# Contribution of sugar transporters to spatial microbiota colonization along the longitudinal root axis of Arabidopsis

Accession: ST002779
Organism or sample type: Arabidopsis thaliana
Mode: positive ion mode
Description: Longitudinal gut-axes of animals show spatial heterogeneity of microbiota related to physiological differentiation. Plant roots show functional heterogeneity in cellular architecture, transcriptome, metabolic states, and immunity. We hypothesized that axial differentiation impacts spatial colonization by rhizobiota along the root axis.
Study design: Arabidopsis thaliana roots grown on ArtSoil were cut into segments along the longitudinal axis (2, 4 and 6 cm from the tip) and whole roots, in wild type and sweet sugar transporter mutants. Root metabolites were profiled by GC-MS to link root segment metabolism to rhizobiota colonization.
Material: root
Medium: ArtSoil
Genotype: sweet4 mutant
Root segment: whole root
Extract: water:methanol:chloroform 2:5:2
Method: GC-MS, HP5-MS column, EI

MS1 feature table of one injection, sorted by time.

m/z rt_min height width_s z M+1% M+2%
157.0 12.51 1.8e3 3 - - -
243.1 12.55 4.1e3 2 - - -
307.1 12.63 5.1e3 2 1 29 19
217.1 12.64 1.4e4 4 - - -
245.1 12.65 7.0e3 3 - - -
342.1 12.65 2.2e3 1 1 34 -
199.0 12.66 2.3e3 3 - - -
90.1 12.66 2.3e3 2 - - -
86.0 12.66 3.1e3 3 - - -
125.0 12.66 2.6e3 2 - - -
363.1 12.66 2.3e3 2 1 34 18
171.0 12.66 2.1e3 4 - - -
206.0 12.66 1.9e3 3 - - -
159.0 12.67 1.6e4 2 - - -
115.1 12.67 1.1e4 2 - - -
142.1 12.67 1.1e4 2 - - -
215.1 12.67 9.2e3 2 - - -
72.1 12.67 9.2e3 3 - - -
118.0 12.67 8.5e3 2 - - -
204.1 12.67 7.7e3 2 - - -
114.1 12.67 7.7e3 2 - - -
216.1 12.67 7.0e3 2 - - -
203.0 12.67 6.9e3 2 - - -
128.0 12.67 6.8e3 2 - - -
143.0 12.67 5.9e3 3 - - -
129.0 12.67 5.4e3 3 - - -
144.0 12.67 5.4e3 2 - - -
102.0 12.67 4.3e3 2 - - -
169.0 12.67 4.1e3 2 - - -
408.2 12.67 3.9e3 2 1 37 -
160.0 12.67 3.6e3 3 - - -
174.1 12.67 3.3e3 2 - - -
61.0 12.67 3.3e3 3 - - -
155.0 12.67 2.6e3 2 - - -
229.0 12.67 2.1e3 2 - - -
157.0 12.67 1.9e3 2 - - -
230.1 12.67 1.8e3 3 - - -
213.1 12.67 1.2e4 2 - - -
333.1 12.67 9.5e3 2 1 33 -
243.1 12.67 8.7e3 2 - - -
348.2 12.67 8.1e3 2 1 35 17
172.0 12.67 5.4e3 2 - - -
305.1 12.67 5.4e3 2 1 34 -
101.0 12.67 4.9e3 3 - - -
214.1 12.67 4.4e3 2 - - -
335.1 12.67 4.3e3 2 - - -
316.1 12.67 4.0e3 2 - - -
244.0 12.67 4.0e3 2 - - -
191.0 12.67 3.7e3 3 - - -
84.0 12.67 3.5e3 3 - - -
119.0 12.67 2.8e3 3 - - -
98.0 12.67 2.7e3 2 - - -
205.1 12.67 2.6e3 5 - - -
242.0 12.67 2.2e3 2 - - -
104.0 12.67 2.2e3 4 - - -
158.0 12.67 2.2e3 2 - - -
173.0 12.67 2.1e3 2 - - -
99.0 12.67 2.0e3 2 - - -
170.0 12.67 1.9e3 2 - - -
103.0 12.67 1.3e4 3 - - -
246.1 12.67 5.2e3 2 1 29 23
336.1 12.67 2.9e3 2 1 37 24
272.0 12.67 2.2e3 1 - - -
271.1 12.68 6.0e3 2 - - -
221.0 12.68 3.6e3 4 1 23 -
347.1 12.68 2.2e3 2 - - -
154.0 12.68 2.1e3 3 - - -
299.0 12.68 1.8e3 3 - - -
451.1 12.69 3.9e3 2 1 34 22
174.1 12.75 4.3e3 2 - - -
231.1 12.78 2.4e3 1 - - -
190.0 12.81 1.9e3 2 - - -
189.0 12.82 7.5e3 2 - - -
277.1 12.82 3.9e3 2 1 31 26
160.0 12.82 3.5e3 2 - - -
233.0 12.82 2.5e3 2 - - -
205.1 12.82 4.5e3 3 - - -
187.0 12.83 2.3e3 2 - - -
303.1 12.83 2.3e3 2 1 28 -
169.0 12.83 2.2e3 2 - - -
66.9 12.83 2.0e3 6 - - -
204.1 12.84 4.4e3 4 - - -
416.1 12.84 1.9e3 1 1 36 27
83.0 12.85 5.4e3 2 - - -
157.0 12.85 5.6e3 2 - - -
90.0 12.85 5.0e3 2 - - -
158.0 12.85 4.0e3 2 - - -
84.0 12.86 5.9e3 2 - - -
229.1 12.86 4.1e3 2 - - -
230.1 12.86 2.5e3 2 - - -
243.1 12.86 4.3e3 2 - - -
220.1 12.87 4.8e3 2 - - -
181.0 12.89 3.4e3 2 - - -
240.0 12.89 2.0e3 2 - - -
166.0 12.90 5.2e3 2 - - -
255.1 12.90 3.3e3 2 - - -
224.0 12.90 3.2e3 2 - - -
188.0 12.90 2.4e3 2 - - -
279.1 12.90 2.3e3 3 1 25 -
114.0 12.90 2.1e3 2 - - -
216.0 12.90 1.9e3 2 - - -
128.1 12.90 1.1e4 2 - - -
116.1 12.90 9.2e3 2 - - -
85.0 12.90 6.8e3 2 - - -
109.0 12.90 3.4e3 2 - - -
98.0 12.90 2.6e3 2 - - -
211.0 12.90 2.0e3 2 - - -
232.1 12.90 3.3e3 2 - - -
183.0 12.90 2.7e3 2 - - -
165.0 12.91 2.6e3 3 - - -
203.0 12.91 2.0e3 3 - - -
308.1 12.91 1.9e3 2 1 24 -
292.2 12.91 1.2e4 2 1 24 8
288.1 12.91 6.7e3 2 1 28 13
145.1 12.91 4.6e3 2 - - -
243.0 12.91 2.5e3 2 - - -
261.1 12.91 2.3e3 4 - - -
244.1 12.91 2.1e3 2 - - -
171.0 12.91 2.1e3 3 - - -
306.1 12.92 8.0e3 2 - - -
221.1 12.92 5.8e3 3 - - -
307.1 12.92 3.4e3 2 - - -
259.1 12.92 2.1e3 2 - - -
273.1 12.92 2.0e3 2 - - -
275.1 12.92 7.0e3 2 1 28 -
234.0 12.95 1.9e3 2 - - -
257.1 12.95 2.4e3 4 - - -
231.1 12.96 6.2e3 2 - - -
137.1 12.96 3.0e3 2 - - -
82.1 12.96 2.8e3 2 - - -
96.0 12.96 2.8e3 3 - - -
95.0 12.96 2.0e3 3 - - -
189.0 12.96 9.9e3 2 - - -
99.1 12.96 4.4e3 2 - - -
161.0 12.96 4.0e3 2 - - -
123.1 12.96 3.7e3 2 - - -
305.1 12.96 3.1e3 2 - - -
190.0 12.96 3.0e3 2 - - -
179.1 12.96 2.7e3 2 - - -
293.1 12.96 2.3e3 2 - - -
233.1 12.96 2.2e3 3 - - -
125.1 12.96 1.9e3 2 - - -
160.1 12.96 1.7e4 2 - - -
156.1 12.96 1.6e4 2 - - -
362.2 12.96 4.4e3 2 1 40 19
83.1 12.96 4.0e3 3 - - -
157.0 12.96 3.4e3 3 - - -
98.0 12.96 3.0e3 3 - - -
81.0 12.96 2.9e3 3 - - -
258.0 12.96 2.5e3 2 - - -
111.0 12.96 2.3e3 2 - - -
274.1 12.96 2.3e3 2 - - -
162.0 12.96 2.0e3 2 - - -
321.1 12.97 8.1e3 2 1 27 -
230.1 12.97 5.7e3 2 - - -
102.0 12.97 5.4e3 2 - - -
232.1 12.97 3.5e3 3 - - -
66.9 12.97 2.8e3 12 - - -
180.1 12.97 2.5e3 2 - - -
144.0 12.97 2.4e3 2 - - -
259.1 12.97 2.3e3 4 - - -
151.0 12.97 1.9e3 3 - - -
245.1 12.98 4.0e3 3 - - -
255.1 12.99 4.6e3 2 - - -
345.1 12.99 4.6e3 2 1 38 22
307.1 13.01 2.7e3 2 - - -
319.1 13.01 2.5e3 3 - - -
84.1 13.02 5.0e3 2 - - -
267.1 13.02 4.5e3 2 1 27 17
70.0 13.02 4.3e3 4 - - -
252.0 13.02 2.3e3 2 1 24 -
272.1 13.02 2.3e3 2 - - -
114.1 13.02 1.5e4 1 - - -
86.0 13.02 7.3e3 2 - - -
98.0 13.02 5.1e3 2 - - -
139.0 13.02 3.6e3 2 - - -
85.0 13.02 3.0e3 2 - - -
224.1 13.02 2.8e3 2 1 25 16
236.0 13.02 2.6e3 2 1 16 17
112.0 13.02 2.1e3 2 - - -
142.0 13.03 3.5e3 2 - - -
129.0 13.03 1.6e4 2 - - -
191.1 13.03 1.6e4 2 1 21 16
189.1 13.03 1.2e4 2 1 23 -
133.0 13.03 9.7e3 2 - - -
143.0 13.03 6.7e3 2 - - -
161.0 13.03 4.3e3 2 1 12 -
116.0 13.03 3.9e3 2 - - -
81.0 13.03 2.9e3 2 - - -
145.0 13.03 2.5e3 2 - - -
231.1 13.03 2.3e3 1 - - -
99.0 13.03 2.2e3 3 - - -
177.0 13.03 2.1e3 2 - - -
273.0 13.03 2.0e3 2 - - -
103.0 13.04 1.1e4 2 - - -
243.1 13.04 6.4e3 2 - - -
171.0 13.04 3.5e3 2 - - -
245.1 13.04 2.6e3 2 - - -
317.1 13.04 2.4e3 2 1 35 -
261.1 13.04 2.3e3 2 - - -
244.1 13.04 2.3e3 2 - - -
260.1 13.05 7.0e3 2 - - -
242.2 13.06 7.1e3 2 - - -
221.1 13.07 1.3e4 2 - - -
340.9 13.07 2.0e3 2 - - -
207.0 13.07 6.6e3 3 - - -
295.1 13.07 4.7e3 2 - - -
222.0 13.07 3.6e3 2 - - -
281.0 13.07 3.4e3 2 - - -
369.1 13.07 2.3e3 2 - - -
319.1 13.07 2.2e3 2 - - -
223.0 13.07 1.8e3 2 - - -
173.0 13.08 2.6e3 2 - - -
157.0 13.09 3.0e3 5 - - -
269.0 13.09 2.4e3 2 1 29 -
159.0 13.11 1.9e3 3 - - -
197.0 13.13 2.1e3 7 - - -
416.2 13.18 3.1e3 1 1 34 24
430.2 13.19 3.0e3 1 1 42 27
299.0 13.22 4.3e3 1 1 18 -
304.1 13.24 5.8e3 2 - - -
221.1 13.25 7.0e3 2 - - -
190.1 13.25 1.2e4 2 - - -
113.0 13.25 7.3e3 2 - - -
230.1 13.25 6.0e3 2 - - -
245.1 13.25 5.7e3 2 - - -
329.1 13.25 5.2e3 2 - - -
244.1 13.25 4.7e3 2 - - -
305.1 13.25 4.6e3 2 - - -
158.0 13.25 4.5e3 2 - - -
202.1 13.25 3.9e3 2 - - -
419.2 13.25 3.6e3 2 - - -
140.0 13.25 3.5e3 2 - - -
163.0 13.25 3.0e3 2 1 20 -
84.0 13.25 2.5e3 3 - - -
330.1 13.25 2.4e3 2 - - -
173.0 13.25 2.1e3 3 - - -
141.0 13.25 1.8e3 3 - - -
216.1 13.25 1.7e4 1 - - -
126.0 13.25 1.6e4 2 - - -
277.1 13.25 1.6e4 2 - - -
157.1 13.25 1.5e4 2 - - -
332.1 13.25 1.4e4 2 1 36 17
188.1 13.25 1.2e4 2 - - -
344.2 13.25 8.3e3 2 - - -
211.1 13.25 7.2e3 1 - - -
139.0 13.25 6.8e3 2 - - -
115.0 13.25 6.8e3 3 - - -
345.2 13.25 6.1e3 2 - - -
291.1 13.25 5.3e3 2 - - -
301.1 13.25 4.5e3 2 - - -
422.2 13.25 4.5e3 2 1 42 -
200.1 13.25 4.3e3 2 - - -
214.1 13.25 3.6e3 2 - - -
346.1 13.25 3.5e3 2 - - -
112.0 13.25 3.1e3 2 - - -
279.1 13.25 2.9e3 2 1 20 -
255.1 13.25 2.8e3 2 - - -
201.0 13.25 2.7e3 2 - - -
260.1 13.25 2.6e3 2 - - -
434.2 13.25 2.5e3 2 1 46 28
288.1 13.25 2.4e3 2 1 31 25
246.1 13.25 2.3e3 2 - - -
331.1 13.25 2.2e3 2 - - -
212.0 13.25 2.1e3 2 - - -
215.1 13.25 2.1e3 2 - - -
83.0 13.25 2.0e3 3 - - -
420.2 13.25 1.9e3 2 - - -
302.1 13.25 1.9e3 2 - - -
395.2 13.25 1.9e3 2 1 36 -
243.1 13.26 1.4e4 2 - - -
143.0 13.26 6.0e3 3 - - -
132.0 13.26 5.7e3 3 - - -
114.0 13.26 5.5e3 3 - - -
278.1 13.26 5.3e3 2 - - -
306.1 13.26 5.2e3 2 - - -
175.1 13.26 4.5e3 3 - - -
145.0 13.26 4.4e3 2 - - -
161.0 13.26 3.5e3 2 - - -
177.0 13.26 2.5e3 2 - - -
231.1 13.26 2.5e3 2 - - -
292.1 13.26 2.0e3 2 - - -
271.1 13.26 1.9e3 2 - - -
116.0 13.26 1.4e4 2 - - -
87.0 13.26 4.3e3 3 - - -
119.0 13.26 4.1e3 3 - - -
99.0 13.26 3.8e3 2 - - -
159.0 13.26 3.7e3 2 - - -
100.0 13.26 1.3e4 3 - - -
118.0 13.26 9.6e3 3 - - -
91.0 13.26 7.0e3 2 - - -
153.0 13.26 6.2e3 2 - - -
142.0 13.26 5.8e3 3 - - -
88.0 13.26 5.1e3 2 - - -
90.0 13.26 3.9e3 2 - - -
170.1 13.26 2.8e3 3 - - -
86.0 13.26 2.7e3 4 - - -
154.0 13.27 1.6e4 2 - - -
76.0 13.27 1.4e4 3 - - -
89.0 13.27 1.3e4 2 - - -
185.1 13.27 6.9e3 2 - - -
93.0 13.27 6.6e3 2 1 11 -
160.0 13.27 6.5e3 3 - - -
63.0 13.27 6.0e3 2 - - -
144.0 13.27 3.4e3 2 - - -
64.0 13.27 3.4e3 3 - - -
62.0 13.27 3.3e3 2 - - -
65.0 13.27 2.0e3 3 - - -
66.9 13.27 2.0e3 12 - - -
174.1 13.28 1.3e4 2 - - -
257.1 13.30 5.5e3 2 1 30 -
392.1 13.35 3.2e3 2 1 31 20
302.1 13.35 2.0e3 2 - - -
271.2 13.37 2.2e3 2 - - -
295.0 13.38 2.9e3 2 - - -
305.1 13.39 4.3e3 2 - - -
205.1 13.41 1.5e4 2 1 25 -
217.1 13.42 1.2e4 3 1 23 -
394.2 13.42 4.9e3 2 1 39 20
189.0 13.42 3.8e3 2 - - -
319.1 13.42 2.9e3 2 - - -
333.1 13.42 2.7e3 2 - - -
104.0 13.42 2.6e3 3 - - -
66.9 13.42 2.4e3 3 - - -
232.0 13.42 1.9e3 3 - - -
116.0 13.42 9.7e3 2 - - -
161.1 13.42 3.9e3 2 - - -
88.0 13.43 2.4e3 3 - - -
243.0 13.43 1.9e3 3 - - -
97.0 13.48 2.8e3 10 - - -
259.1 13.48 1.3e4 2 1 21 12
349.2 13.49 8.8e3 2 1 34 18
187.1 13.49 3.1e3 3 - - -
186.1 13.50 8.2e3 2 - - -
294.1 13.51 4.5e3 2 1 29 9
277.1 13.51 4.5e3 2 - - -
307.1 13.52 1.5e4 2 1 32 16
319.1 13.52 1.4e4 2 1 36 16
293.1 13.52 1.0e4 2 - - -
305.1 13.52 5.6e3 3 - - -
393.2 13.52 5.5e3 2 - - -
306.1 13.52 4.0e3 2 - - -
421.1 13.52 2.5e3 2 1 39 -
117.0 13.52 1.6e4 5 - - -
394.2 13.52 1.5e4 2 1 40 25
189.0 13.52 1.3e4 2 - - -
511.3 13.52 3.7e3 2 1 51 -
322.1 13.52 3.7e3 2 1 31 18
266.0 13.52 3.5e3 2 1 30 -
209.0 13.52 1.8e3 2 - - -
256.0 13.53 7.5e3 2 - - -
373.1 13.53 4.8e3 2 1 30 21
341.1 13.53 4.8e3 3 - - -
328.1 13.53 4.6e3 2 - - -
195.0 13.53 1.9e3 2 - - -
101.0 13.53 1.6e4 4 - - -
445.2 13.53 1.4e4 1 1 33 18
370.1 13.53 1.3e4 1 1 32 15
211.0 13.53 1.2e4 3 - - -
387.1 13.53 7.9e3 1 1 29 -
241.0 13.53 4.7e3 2 - - -
314.1 13.53 4.1e3 2 - - -
225.0 13.53 3.9e3 2 - - -
285.0 13.53 3.7e3 2 1 22 -
389.1 13.53 3.3e3 1 1 39 16
342.1 13.53 2.3e3 3 - - -
226.1 13.53 2.2e3 4 - - -
298.0 13.53 2.1e3 1 - - -
283.0 13.53 1.9e3 2 1 29 -
88.0 13.54 2.0e3 5 - - -
87.0 13.55 3.8e3 5 - - -
146.1 13.55 1.4e4 2 - - -
83.0 13.55 1.3e4 2 - - -
84.0 13.55 1.1e4 2 - - -
154.1 13.55 9.7e3 2 - - -
61.0 13.55 7.5e3 3 1 11 -
174.1 13.55 6.6e3 2 - - -
392.2 13.55 5.6e3 2 - - -
98.0 13.55 4.9e3 2 - - -
141.0 13.55 4.4e3 3 - - -
214.1 13.55 4.2e3 2 - - -
90.0 13.55 3.4e3 2 - - -
161.0 13.55 2.7e3 3 - - -
212.0 13.55 2.6e3 3 - - -
240.0 13.55 2.2e3 2 - - -
168.0 13.55 2.1e3 2 - - -
244.1 13.56 1.5e4 2 - - -
228.1 13.56 1.4e4 2 - - -
272.1 13.56 1.3e4 2 - - -
302.1 13.56 1.1e4 2 - - -
140.0 13.56 1.1e4 2 - - -
173.1 13.56 1.0e4 2 - - -
344.2 13.56 1.0e4 2 - - -
112.0 13.56 9.6e3 2 - - -
172.1 13.56 9.4e3 2 - - -
144.1 13.56 9.2e3 2 - - -
102.0 13.56 6.8e3 3 - - -
86.0 13.56 6.6e3 2 - - -
89.0 13.56 6.2e3 4 - - -
202.1 13.56 6.1e3 2 - - -
